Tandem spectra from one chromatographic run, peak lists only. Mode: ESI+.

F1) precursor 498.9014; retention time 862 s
MZ;RA
89.1010;2
90.9300;19
105.0530;3
133.0820;2
158.9160;32
226.9171;100
285.2150;1
294.6770;6
295.0050;8
362.8910;6

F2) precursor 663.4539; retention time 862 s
MZ;RA
99.0371;4
322.9890;5
421.0941;5
439.1871;21
495.3871;91
546.2730;4
551.3450;57
607.4420;100
608.3250;5
619.4880;4

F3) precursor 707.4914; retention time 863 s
MZ;RA
219.8850;9
495.1910;65
551.4230;16
607.4221;29
621.2780;28
639.5340;28
663.4890;100
663.8981;10
664.8350;11

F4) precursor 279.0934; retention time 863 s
MZ;RA
80.9981;23
149.0320;100
166.9350;39
176.9810;14
195.0110;48
201.2100;17
219.0290;57
223.0280;97
232.9570;24
251.1360;55

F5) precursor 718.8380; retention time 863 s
MZ;RA
135.1290;11
176.9450;17
226.9570;19
242.8460;100
315.1620;14
378.6771;22
379.0080;27
379.8180;11
446.7410;14
576.5230;10

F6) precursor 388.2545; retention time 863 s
MZ;RA
88.9890;62
101.0341;28
111.1140;37
129.0450;100
133.0090;64
147.0450;62
177.1030;14
242.9310;13
247.2540;14
371.1150;36

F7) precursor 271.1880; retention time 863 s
MZ;RA
57.9670;100
84.0121;18
122.9990;50
140.0170;9
170.8600;12
171.8640;9
195.1700;17
206.0720;9
237.1561;11
254.9651;8

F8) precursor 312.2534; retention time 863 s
MZ;RA
89.1070;16
102.9700;10
107.9861;15
120.8931;31
165.0471;38
182.7980;12
183.1340;100
226.9770;6
253.2570;7
283.3210;7

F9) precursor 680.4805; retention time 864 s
MZ;RA
439.2060;4
494.9601;3
495.3370;51
551.3911;62
551.9771;3
607.4631;71
608.3160;3
663.0330;7
663.4771;100
663.9570;8

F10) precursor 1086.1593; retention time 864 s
MZ;RA
221.0340;100
400.9651;40
474.9701;38
535.0670;92
668.9681;46
788.9581;91
802.9930;35
876.9741;43
890.9950;42
965.1110;90

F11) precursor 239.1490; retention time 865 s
MZ;RA
88.9640;100
119.0440;8
133.1391;66
158.9600;5
160.9400;6
163.0180;18
176.9450;8
179.2080;8
180.8090;7
195.0420;8

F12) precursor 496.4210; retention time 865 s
MZ;RA
71.0580;4
89.0190;22
132.9770;26
247.0320;5
256.9671;5
270.9540;14
283.1131;100
310.9390;5
392.1230;12
478.6530;14

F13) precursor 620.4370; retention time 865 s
MZ;RA
89.0941;28
133.1630;60
176.9931;100
195.0320;24
221.0680;39
233.1441;21
277.1370;49
491.3980;32
603.4510;72
603.7810;61

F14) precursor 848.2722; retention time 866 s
MZ;RA
148.9400;24
221.0820;100
225.0150;23
239.0761;34
355.0380;35
358.7430;22
429.0860;22
474.9391;47
562.9850;24
725.1800;27

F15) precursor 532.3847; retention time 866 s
MZ;RA
88.9710;26
112.0110;16
133.0351;34
210.9800;9
277.1810;18
403.1960;60
515.3200;89
515.8300;16
516.2500;20
532.3910;100

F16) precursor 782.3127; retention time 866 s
MZ;RA
184.1140;13
223.1180;21
299.0201;42
340.8960;12
354.8120;15
355.1320;100
359.0651;35
370.9230;20
428.9680;13
444.9900;18

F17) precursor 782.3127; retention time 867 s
MZ;RA
250.7690;15
266.9740;25
281.0570;33
325.0750;16
340.9640;61
355.0440;99
371.2150;100
429.0751;34
445.0950;90
519.1660;22

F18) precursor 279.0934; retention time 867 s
MZ;RA
148.9751;100
167.1920;8
195.0760;23
201.0010;6
205.2400;6
219.1001;48
223.0700;62
233.1950;6
251.1500;31
251.8090;6

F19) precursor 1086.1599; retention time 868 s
MZ;RA
149.0040;41
221.1040;38
534.9570;39
669.9941;49
788.9330;44
789.9960;93
803.9320;55
877.0630;35
877.9691;78
966.0460;100

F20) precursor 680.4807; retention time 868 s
MZ;RA
439.0491;6
495.2960;57
551.3770;64
607.1660;3
607.5040;70
608.0870;5
662.5800;3
663.4741;100
664.0060;12
664.4980;5

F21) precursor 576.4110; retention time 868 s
MZ;RA
89.0320;19
133.0830;34
164.9930;11
177.1540;8
233.2760;13
277.2120;31
304.7941;6
321.1720;18
559.3960;76
576.4120;100

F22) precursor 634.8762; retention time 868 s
MZ;RA
90.9010;6
132.9790;3
159.0390;13
226.8770;100
291.0600;3
294.8360;5
362.8940;33
430.9340;7
600.2570;3
618.4410;3

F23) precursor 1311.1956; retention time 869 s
MZ;RA
220.9860;29
461.9051;26
536.0430;30
596.0121;29
669.9800;25
923.8300;25
924.8950;100
938.9900;25
1013.0640;29
1189.0760;42

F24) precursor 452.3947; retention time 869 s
MZ;RA
89.0340;22
103.1051;7
133.0070;20
163.0300;10
227.1810;17
239.1670;100
317.1270;13
395.1650;7
407.2810;6
435.4530;14

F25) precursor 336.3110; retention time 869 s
MZ;RA
89.0200;23
90.8851;10
97.0450;8
107.0380;9
116.9950;5
128.8951;5
132.9510;13
151.0690;100
170.8880;6
294.1450;10

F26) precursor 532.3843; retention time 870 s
MZ;RA
89.0930;13
143.0280;9
165.0690;9
176.9670;7
262.8190;7
277.2290;17
328.9700;11
403.3031;39
515.3440;100
532.3780;54

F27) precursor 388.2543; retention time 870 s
MZ;RA
88.9260;39
101.0120;8
111.0340;14
129.0861;66
133.0730;33
147.0331;35
177.0710;6
241.1661;14
328.1920;10
371.2531;100

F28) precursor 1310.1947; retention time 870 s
MZ;RA
239.1620;30
534.9400;45
595.9601;39
849.6730;32
937.9670;58
1025.9081;28
1040.1981;27
1100.0320;100
1187.6050;27
1188.2771;31

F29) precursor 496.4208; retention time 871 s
MZ;RA
89.1260;98
133.0550;66
177.0071;37
195.0530;20
246.0290;25
271.2570;50
282.9191;82
283.2440;100
375.3541;29
478.9700;19

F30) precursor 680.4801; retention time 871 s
MZ;RA
439.1280;3
495.1530;15
495.5080;26
551.3600;52
551.8470;6
606.8801;3
607.4351;42
663.4900;100
664.3401;5
664.8330;4

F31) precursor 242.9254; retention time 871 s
MZ;RA
95.0040;8
106.9260;100
108.8840;11
137.0370;13
159.8390;24
173.8960;9
178.1440;15
200.9330;13
216.1681;9
226.2370;16

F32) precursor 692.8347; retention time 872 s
MZ;RA
158.0190;5
216.8130;51
217.1880;12
227.0410;100
352.7480;22
363.1890;9
421.0511;35
430.8560;16
489.0361;9
560.1980;9

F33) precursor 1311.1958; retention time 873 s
MZ;RA
149.0641;35
221.1560;55
536.0560;23
791.0170;26
850.8900;40
923.9690;30
924.9140;39
1012.9670;34
1101.1121;100
1189.0720;27

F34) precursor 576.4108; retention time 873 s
MZ;RA
88.9930;24
133.1570;44
165.1210;8
233.0580;7
277.1550;39
317.0940;9
321.3170;7
447.3140;18
559.3781;100
559.7730;14

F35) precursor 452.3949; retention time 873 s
MZ;RA
89.1031;45
133.0850;20
145.0270;9
195.1791;16
227.2141;24
239.1510;100
301.2760;8
317.1510;8
331.2440;17
435.4011;18

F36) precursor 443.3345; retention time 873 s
MZ;RA
85.0701;12
129.1411;10
133.0230;20
165.0450;13
185.1880;9
209.1000;18
269.2590;24
277.0130;9
315.2271;77
427.3360;100

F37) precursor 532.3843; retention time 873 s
MZ;RA
84.9621;6
89.0080;25
132.8410;7
151.0911;40
233.1160;9
277.2320;18
299.2090;6
491.1551;8
515.3571;100
516.0810;9

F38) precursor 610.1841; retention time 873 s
MZ;RA
149.0850;15
221.0040;31
284.8010;30
285.1060;22
298.9730;54
354.9900;100
355.3120;29
415.1200;23
418.9230;14
565.5901;34

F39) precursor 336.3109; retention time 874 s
MZ;RA
71.0210;6
89.0291;35
90.8650;5
133.1680;12
151.0930;100
154.8380;3
185.0050;4
240.2931;5
318.1990;10
319.3350;4

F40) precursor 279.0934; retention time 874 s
MZ;RA
57.0380;10
149.0260;100
167.0390;8
176.9200;7
195.0020;21
200.9240;12
218.9891;91
223.0701;63
233.0910;7
250.9990;64

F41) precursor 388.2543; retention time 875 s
MZ;RA
89.0530;54
110.9640;14
129.0260;100
133.1670;31
147.0471;38
177.0580;21
241.1750;18
326.9400;10
371.2550;65
371.9580;19

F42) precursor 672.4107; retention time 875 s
MZ;RA
88.9660;58
105.1241;95
133.1180;90
147.0821;41
177.1241;51
221.1660;24
225.1431;67
269.0710;48
551.3460;31
655.3621;100

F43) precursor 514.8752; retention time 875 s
MZ;RA
107.0690;16
128.9390;12
158.8331;8
174.9420;23
226.9791;12
242.9090;100
310.8020;10
378.9680;9
479.5250;8
499.2460;11

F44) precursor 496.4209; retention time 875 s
MZ;RA
89.0110;40
105.0940;12
133.0610;15
177.0130;18
271.0870;16
283.1880;100
375.1740;7
455.2650;6
461.1370;6
480.2241;6

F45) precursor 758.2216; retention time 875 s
MZ;RA
264.9190;11
266.9400;11
281.0610;100
341.1100;27
355.0070;56
415.1291;16
429.0900;73
503.1330;73
689.8450;9
741.5670;10

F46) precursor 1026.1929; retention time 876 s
MZ;RA
149.0250;100
221.0160;72
534.9970;37
594.9870;73
654.8080;28
728.9230;65
743.1450;56
816.9780;87
830.9821;41
905.1390;51

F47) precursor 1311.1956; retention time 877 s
MZ;RA
149.0120;38
221.2000;67
536.9420;33
594.9131;24
669.8870;26
924.8570;94
1013.0210;60
1100.1550;26
1101.0441;100
1189.2101;47

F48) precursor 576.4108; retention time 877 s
MZ;RA
133.0570;100
147.0860;12
165.0930;20
177.1010;30
203.1550;16
209.1800;25
277.2030;29
341.4160;15
447.3210;64
559.4990;89

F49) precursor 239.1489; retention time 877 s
MZ;RA
73.0490;6
89.0620;100
108.9890;9
113.0480;7
133.0470;43
150.8870;12
151.1870;8
165.1050;5
177.0810;5
195.1160;23

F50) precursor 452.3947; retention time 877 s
MZ;RA
89.0570;63
105.0350;14
133.0170;44
218.9410;9
227.1151;25
239.0760;100
240.2231;13
255.1001;10
359.3330;12
379.0400;8

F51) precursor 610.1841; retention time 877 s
MZ;RA
220.9590;18
239.0220;13
253.0060;9
285.2930;16
299.0230;15
301.7430;9
355.0500;100
418.7970;8
565.6630;27
593.3840;14

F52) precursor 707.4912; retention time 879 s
MZ;RA
100.9870;13
253.0740;28
377.2171;41
488.2310;16
551.5170;26
552.4670;27
607.4150;100
663.5470;34
664.0961;23
689.4200;28

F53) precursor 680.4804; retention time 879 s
MZ;RA
439.2050;9
495.2880;33
551.3690;67
552.3340;4
607.3961;74
607.9420;6
608.3740;5
663.1561;4
663.5430;100
664.5500;3

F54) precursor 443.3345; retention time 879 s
MZ;RA
89.0740;8
147.1131;15
177.0920;17
203.1300;12
209.1051;12
269.0231;11
277.2440;10
314.8140;9
315.1900;100
427.3110;72

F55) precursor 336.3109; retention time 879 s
MZ;RA
71.0510;3
86.9920;3
89.1010;53
133.0590;7
134.8291;3
151.1060;100
171.0970;6
276.2840;4
294.2080;3
319.2660;6

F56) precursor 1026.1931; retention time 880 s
MZ;RA
149.0271;45
221.1130;52
239.0290;29
534.9520;42
594.9670;58
609.0350;37
728.9980;98
743.0330;66
817.0610;100
905.1240;61

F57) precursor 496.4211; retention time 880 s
MZ;RA
89.0250;37
133.0610;61
224.9510;13
271.1790;53
283.2420;100
345.9860;12
375.2030;18
423.7631;10
478.4910;11
479.4760;31

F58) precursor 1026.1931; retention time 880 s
MZ;RA
221.0843;19
239.0949;51
299.0618;15
608.9888;31
683.0074;33
728.9228;28
742.9743;55
816.9929;100
831.0444;25
905.0635;98

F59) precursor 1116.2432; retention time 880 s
MZ;RA
148.8910;35
221.0131;41
226.9631;18
238.9880;16
298.9330;19
354.9970;100
461.0350;30
534.8620;42
654.8370;16
817.0400;24

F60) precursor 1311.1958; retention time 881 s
MZ;RA
221.0190;44
222.1190;35
849.8740;32
922.8280;40
923.9470;49
924.8220;100
1012.1111;45
1012.9241;36
1100.9971;71
1189.0951;34

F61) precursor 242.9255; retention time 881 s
MZ;RA
95.1030;13
101.9470;24
106.9880;100
112.9410;15
123.1650;18
159.9150;16
177.9200;68
185.1221;22
225.1510;19
226.1270;62

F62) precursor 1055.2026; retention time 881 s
MZ;RA
148.9880;59
221.1000;100
223.1801;35
355.1380;62
401.0460;47
415.2440;40
535.0510;35
609.0681;44
623.1531;35
697.1611;36

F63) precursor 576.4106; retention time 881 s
MZ;RA
133.0090;61
140.8620;15
177.0121;43
209.1801;37
277.2820;40
304.8040;16
440.1910;19
447.1590;35
559.3370;100
559.7020;30

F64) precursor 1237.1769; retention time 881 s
MZ;RA
149.0550;48
460.9480;36
534.9700;33
535.8860;23
536.9310;25
850.8420;60
851.2120;25
938.9481;60
1027.0310;30
1115.0970;100

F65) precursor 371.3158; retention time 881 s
MZ;RA
71.0940;7
101.1041;18
111.1001;56
128.9790;100
147.0750;55
241.1241;6
243.1650;4
259.1970;7
327.0760;3
354.9800;4

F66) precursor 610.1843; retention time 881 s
MZ;RA
220.9451;19
281.0950;19
285.0080;25
299.1040;15
344.7700;7
355.1410;100
565.8730;10
566.5540;16
592.5510;13
593.2570;7

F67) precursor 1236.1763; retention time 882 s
MZ;RA
149.0431;34
534.9200;33
803.1140;30
848.8870;51
849.8651;90
863.9430;30
937.9620;65
1026.0370;100
1113.1371;31
1114.1040;100

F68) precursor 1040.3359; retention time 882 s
MZ;RA
148.9720;19
280.9660;28
284.8530;12
299.1640;32
341.0140;28
355.0440;100
359.0311;32
371.0330;45
429.1220;20
445.1290;12

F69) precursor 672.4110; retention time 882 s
MZ;RA
89.0850;68
105.0910;66
133.0590;47
224.9891;28
269.1380;57
373.1081;22
459.2841;28
551.2290;70
551.5390;46
655.4990;100

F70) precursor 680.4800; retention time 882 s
MZ;RA
439.1500;6
495.3540;39
529.4800;2
551.3780;48
607.0701;3
607.4850;76
608.3020;4
663.4691;100
663.9860;3
664.5040;4

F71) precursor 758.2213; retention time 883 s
MZ;RA
149.0251;47
183.9300;40
225.0610;49
226.8481;32
299.0630;71
355.1840;38
358.8421;33
414.9641;56
428.9990;100
573.4470;35

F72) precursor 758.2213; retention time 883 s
MZ;RA
281.0410;100
325.0710;12
340.9510;30
415.1390;22
429.0910;28
502.9610;27
503.2801;35
725.0950;13
740.8110;15
741.3060;22

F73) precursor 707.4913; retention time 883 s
MZ;RA
226.8820;56
314.1370;54
323.1521;86
401.3040;51
495.5450;72
502.9400;63
563.6450;87
567.2300;65
647.6680;100
663.4140;54

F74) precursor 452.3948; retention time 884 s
MZ;RA
89.0180;13
104.9760;11
133.1120;43
148.9310;8
169.1960;8
177.0211;9
179.1610;6
239.1570;100
317.0460;35
435.3260;38

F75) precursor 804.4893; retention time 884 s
MZ;RA
89.0810;65
105.0241;100
133.0511;49
158.8730;37
226.7681;39
270.9800;39
318.0710;35
354.7291;63
787.3350;64
787.6530;58

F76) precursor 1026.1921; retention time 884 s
MZ;RA
221.0831;54
239.1340;25
402.0201;30
728.9020;43
729.9250;44
742.7880;24
743.9290;64
817.9740;100
906.2470;71
906.9570;32

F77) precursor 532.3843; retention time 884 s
MZ;RA
88.9760;15
133.0370;20
151.0360;7
176.9470;14
233.1120;11
259.3280;6
277.3111;29
321.0260;7
403.3170;48
515.3870;100

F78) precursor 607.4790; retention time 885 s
MZ;RA
327.1211;8
383.1460;54
383.8730;6
384.2081;7
439.2590;100
440.2470;15
440.6750;2
495.2900;88
496.2480;20
551.4460;3

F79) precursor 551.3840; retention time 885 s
MZ;RA
327.1380;27
328.1430;8
383.1750;94
384.2130;29
439.2881;100
440.0470;20
440.4600;12
495.3470;49
495.8380;2
496.3360;14

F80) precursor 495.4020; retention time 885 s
MZ;RA
327.1170;100
327.7590;10
328.0780;22
383.0520;65
383.3530;47
384.0251;33
384.8810;7
439.2831;89
440.0480;7
440.3810;7

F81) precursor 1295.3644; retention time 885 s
MZ;RA
284.9880;40
299.0250;29
340.9691;19
342.0070;21
355.0230;100
356.0021;33
359.0131;45
371.0670;31
429.0540;41
431.1081;19

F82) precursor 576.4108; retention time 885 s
MZ;RA
89.0500;28
133.0560;37
165.1201;13
177.1121;27
209.1311;14
276.9840;15
321.2780;36
403.3130;12
447.1300;24
559.3500;100

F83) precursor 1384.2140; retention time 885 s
MZ;RA
298.9241;33
669.1030;27
788.9420;39
922.8411;32
923.8630;62
951.7830;29
997.8620;80
1011.9150;45
1085.9540;36
1174.1460;100

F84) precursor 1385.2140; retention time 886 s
MZ;RA
148.9820;28
221.1851;25
461.0030;18
729.0010;19
925.0910;23
998.9830;24
1012.8840;18
1087.0200;50
1101.0341;34
1175.0460;100

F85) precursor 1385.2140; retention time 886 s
MZ;RA
147.1065;22
147.1136;14
239.0950;24
1012.9427;22
1085.9684;14
1086.9615;60
1101.0148;17
1174.0302;25
1175.0315;100
1263.1040;16

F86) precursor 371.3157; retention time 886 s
MZ;RA
82.9711;3
101.0370;29
111.0570;72
129.0930;100
146.9771;42
213.1750;3
241.1960;3
268.0280;3
285.0760;3
355.1750;4

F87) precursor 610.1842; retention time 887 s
MZ;RA
132.9970;7
221.1261;19
224.8781;5
285.0290;25
297.2280;8
299.0940;17
354.3200;11
354.7600;8
355.0690;100
415.0800;8

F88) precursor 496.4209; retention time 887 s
MZ;RA
89.0670;35
105.0880;9
133.0100;51
195.1400;18
213.0841;14
214.9920;8
270.9731;20
283.1620;100
479.3091;8
479.7230;15

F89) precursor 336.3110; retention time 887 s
MZ;RA
72.9940;3
85.0650;8
89.0870;35
133.0150;20
151.1100;100
169.2020;7
231.9030;4
292.0130;4
301.0211;10
319.2150;22

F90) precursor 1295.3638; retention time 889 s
MZ;RA
298.9260;33
355.0770;100
355.8770;46
357.2250;14
358.7910;18
359.9071;12
371.0191;23
429.0171;23
429.9960;31
431.0470;20

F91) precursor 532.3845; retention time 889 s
MZ;RA
89.0050;19
133.0020;23
150.9950;5
164.9990;18
206.0260;6
231.1980;5
277.1381;12
359.2040;6
403.2661;21
515.3820;100

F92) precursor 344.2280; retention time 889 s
MZ;RA
107.0730;9
133.0471;100
135.0400;7
146.8570;7
168.9070;15
177.0640;9
215.2160;10
239.0990;7
241.1810;18
327.1650;87

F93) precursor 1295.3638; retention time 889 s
MZ;RA
299.0617;30
355.0698;100
356.0700;34
357.0671;20
359.0284;19
371.1016;41
429.0887;48
430.0889;28
431.0872;18
445.1194;25

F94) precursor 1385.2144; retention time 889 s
MZ;RA
148.9891;56
221.1280;57
535.0740;57
923.8380;51
925.1380;54
997.9481;47
998.8541;72
1087.0160;100
1175.0350;74
1263.1731;56

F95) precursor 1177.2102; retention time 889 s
MZ;RA
221.0771;62
460.9340;41
536.9371;39
668.9280;85
730.8610;53
791.1550;46
877.9010;39
893.2250;44
953.1031;57
967.1611;100

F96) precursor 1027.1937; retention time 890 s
MZ;RA
221.0070;69
461.1981;34
594.8791;47
595.9180;45
610.9771;49
730.0470;35
730.9050;100
745.1091;56
819.0780;78
907.1561;87

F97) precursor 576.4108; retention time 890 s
MZ;RA
89.0330;52
133.1250;48
165.1231;21
218.8731;11
277.2570;43
303.3440;14
315.0810;15
321.0850;15
535.4060;13
559.3850;100

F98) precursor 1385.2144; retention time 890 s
MZ;RA
149.0445;69
167.0552;100
221.0841;44
225.0423;56
239.0949;55
460.9519;67
534.9720;47
668.9555;39
910.8232;49
924.8769;62

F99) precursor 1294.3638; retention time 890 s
MZ;RA
286.0890;29
299.9650;20
340.8150;38
354.9890;100
355.3060;21
356.1320;35
360.0591;31
372.1300;31
429.0640;39
1247.4750;21

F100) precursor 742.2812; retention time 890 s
MZ;RA
220.9930;23
223.0310;68
280.9630;24
299.0700;23
354.9311;100
355.4271;56
368.9971;23
371.2010;57
445.1871;36
487.4590;22

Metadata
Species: Komagataella phaffii
Acquired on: Orbitrap ID-X
Material: yeast cells
Method: reverse phase, positive mode, MSn (MS3) on Orbitrap ID-X
Dataset: Komagataella phaffii lipids RP IDX
Keywords: yeast, RP, lipids
